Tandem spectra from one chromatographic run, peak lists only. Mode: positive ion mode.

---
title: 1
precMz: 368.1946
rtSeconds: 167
productMz: [176.1097,283.1399,368.1940]
RelativeIntensity: [11,5,100]

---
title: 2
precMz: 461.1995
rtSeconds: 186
productMz: [285.1349,459.1836,461.1992]
RelativeIntensity: [2,10,100]

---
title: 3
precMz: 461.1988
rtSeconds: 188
productMz: [120.0785,459.1839,461.1990]
RelativeIntensity: [2,38,100]

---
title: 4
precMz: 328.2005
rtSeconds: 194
productMz: [81.0716,84.0860,99.0443,100.0754,101.0224,102.0922,110.9766,123.1148,143.0948,145.0490,146.0524,155.0705,159.0664,162.0763,202.1061,203.1115,216.1229,228.1205,245.1503,269.9269]
RelativeIntensity: [15,6,11,6,6,14,6,29,16,62,6,6,7,7,100,11,22,7,5,5]

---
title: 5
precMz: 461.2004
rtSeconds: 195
productMz: [110.0731,120.0810,246.1371,461.2002]
RelativeIntensity: [6,5,11,100]

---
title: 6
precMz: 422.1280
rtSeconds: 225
productMz: [99.0137,125.0170,126.0243,127.0276,151.9989,169.0651,170.0753,185.0976,186.1045,202.1060,228.0781,229.0885,317.0854,331.2159,341.0919,371.1296,400.1369]
RelativeIntensity: [14,55,64,20,15,55,25,100,20,10,26,17,9,14,20,22,49]

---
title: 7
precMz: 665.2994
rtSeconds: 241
productMz: [86.0972,120.0817,129.1023,136.0756,187.1088,622.0316,663.2918,665.2999]
RelativeIntensity: [6,6,12,5,5,14,5,100]

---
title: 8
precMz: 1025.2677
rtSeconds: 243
productMz: [70.0645,72.0821,86.0953,120.0814,129.1036,171.1127,185.1641,186.1697,199.1072,207.1117,213.1576,221.1126,222.1172,231.0966,282.1455,300.1558,318.1653,319.1682,389.1328,465.2331,552.2730,623.2976,887.1996,905.7053,909.4613,941.2418,941.4821,1025.2719]
RelativeIntensity: [4,3,6,14,6,20,17,4,23,2,12,11,4,3,13,9,100,15,5,13,6,3,2,3,3,4,3,6]

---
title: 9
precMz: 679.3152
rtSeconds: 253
productMz: [70.0665,110.0706,120.0814,129.1011,136.0748,679.3137]
RelativeIntensity: [3,4,5,4,4,100]

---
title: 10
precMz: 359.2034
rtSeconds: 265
productMz: [84.0812,177.0881,178.0882,207.1001,243.0540]
RelativeIntensity: [6,100,10,19,8]

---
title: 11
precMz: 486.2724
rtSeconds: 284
productMz: [135.0649,428.8623,484.2579,486.2714]
RelativeIntensity: [6,6,14,100]

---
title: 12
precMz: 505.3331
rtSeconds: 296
productMz: [265.1037,266.1072,505.3361]
RelativeIntensity: [30,3,100]

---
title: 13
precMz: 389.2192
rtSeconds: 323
productMz: [389.1407,389.2211]
RelativeIntensity: [4,100]

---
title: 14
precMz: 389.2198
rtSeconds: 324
productMz: [145.1005,389.2204]
RelativeIntensity: [1,100]

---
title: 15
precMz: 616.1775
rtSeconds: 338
productMz: [498.1489,543.1489,555.1673,557.1646,558.1652,559.1671,614.1824,616.1780]
RelativeIntensity: [1,1,2,28,12,2,7,100]

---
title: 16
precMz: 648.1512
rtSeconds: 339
productMz: [527.1637,542.1448,556.1525,560.0899,575.1178,587.1600,589.1368,590.1411,591.1354,603.1813,613.1686,614.1793,615.1695,616.1700,617.1763,624.1713,633.1232,634.1284,646.1592,648.1505]
RelativeIntensity: [1,4,3,2,2,1,15,7,2,2,3,2,41,22,6,1,7,2,7,100]

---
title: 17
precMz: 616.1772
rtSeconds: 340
productMz: [498.1505,543.1470,555.1684,556.1713,557.1636,558.1665,559.1694,614.1820,616.1775]
RelativeIntensity: [1,1,3,1,33,13,2,7,100]

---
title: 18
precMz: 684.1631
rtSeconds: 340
productMz: [437.1929,498.1541,499.1531,500.1607,521.1403,522.1426,523.1477,535.1548,539.1464,540.1509,550.1732,579.1433,580.1538,592.1725,593.1632,594.1686,595.1697,596.1707,612.1818,613.1838,616.1680,638.1549,646.1534,648.1512,654.1796,656.1693,657.1741,658.1751]
RelativeIntensity: [4,8,5,4,48,20,3,3,6,5,3,5,3,4,4,45,19,3,14,6,3,9,3,12,7,100,46,9]

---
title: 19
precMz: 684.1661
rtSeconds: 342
productMz: [437.1906,498.1526,499.1528,520.1498,521.1418,522.1439,523.1432,535.1573,539.1522,540.1495,550.1944,579.1491,580.1545,592.1683,594.1693,595.1740,596.1777,612.1823,613.1884,615.1666,616.1719,638.1600,648.1505,654.1718,655.1642,656.1703,657.1735,658.1799]
RelativeIntensity: [8,9,3,3,61,22,3,2,6,5,4,7,4,3,62,22,4,16,4,3,3,6,9,7,3,100,41,9]

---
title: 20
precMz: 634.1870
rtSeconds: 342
productMz: [437.2017,557.1656,558.1708,573.1619,588.1942,591.1671,603.6773,614.1860,615.1832,616.1771,617.1803,618.1860,624.1832,631.1285,632.1111,632.1765,634.1821]
RelativeIntensity: [8,12,5,10,5,4,4,7,5,100,30,9,4,5,4,32,8]

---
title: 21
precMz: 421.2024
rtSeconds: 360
productMz: [130.0662,154.0665,183.0666,184.0731,198.0740,252.1146,272.0936,303.1287,314.1301,328.1424,329.1517,336.1489,337.1465,351.1700,364.1439,365.1488,379.1562,380.1607,391.1474,421.2035]
RelativeIntensity: [5,5,6,8,8,8,7,5,16,4,27,18,4,6,11,6,5,6,10,100]

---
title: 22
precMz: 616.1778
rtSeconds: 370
productMz: [361.2726,509.1935,527.1664,527.2148,555.1705,556.1759,557.1647,558.0942,558.1675,559.1677,572.1530,573.1550,614.1776,616.1769]
RelativeIntensity: [1,1,1,1,2,1,29,1,11,2,3,1,8,100]

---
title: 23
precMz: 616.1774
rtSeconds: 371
productMz: [498.1542,499.1464,509.2084,527.2181,528.2363,543.1434,555.1686,557.1641,558.1654,559.1682,572.1519,573.1546,614.1826,616.1776]
RelativeIntensity: [1,1,1,1,1,1,2,28,12,3,2,1,10,100]

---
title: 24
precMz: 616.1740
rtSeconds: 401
productMz: [525.2275,557.1653,558.1677,614.1865,614.3914,616.1771]
RelativeIntensity: [3,28,15,8,3,100]

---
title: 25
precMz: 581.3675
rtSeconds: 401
productMz: [184.0737,439.2998,581.3653]
RelativeIntensity: [42,6,100]

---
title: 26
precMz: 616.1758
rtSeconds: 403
productMz: [359.1809,557.1564,558.1644,614.1757,614.3370,616.1757]
RelativeIntensity: [5,20,9,5,7,100]

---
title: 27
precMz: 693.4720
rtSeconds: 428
productMz: [184.0710,693.4735]
RelativeIntensity: [27,100]

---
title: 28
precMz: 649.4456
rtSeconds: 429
productMz: [184.0715,185.0761,646.4076,647.1917,647.4278,649.4480]
RelativeIntensity: [14,2,2,2,2,100]

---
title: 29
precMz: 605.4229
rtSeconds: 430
productMz: [155.0098,184.0735,341.3014,605.4201]
RelativeIntensity: [1,10,1,100]

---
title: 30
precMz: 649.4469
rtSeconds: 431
productMz: [184.0715,185.0716,587.2914,646.3945,647.4018,649.4469]
RelativeIntensity: [43,5,6,7,5,100]

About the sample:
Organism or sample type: Mus musculus
Mass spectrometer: impact
Preparation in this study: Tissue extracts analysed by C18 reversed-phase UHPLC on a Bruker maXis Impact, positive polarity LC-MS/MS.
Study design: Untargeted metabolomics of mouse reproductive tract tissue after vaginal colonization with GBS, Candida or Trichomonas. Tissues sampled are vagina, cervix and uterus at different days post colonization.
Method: C18 RP-UHPLC positive maXis Impact
Material: vagina
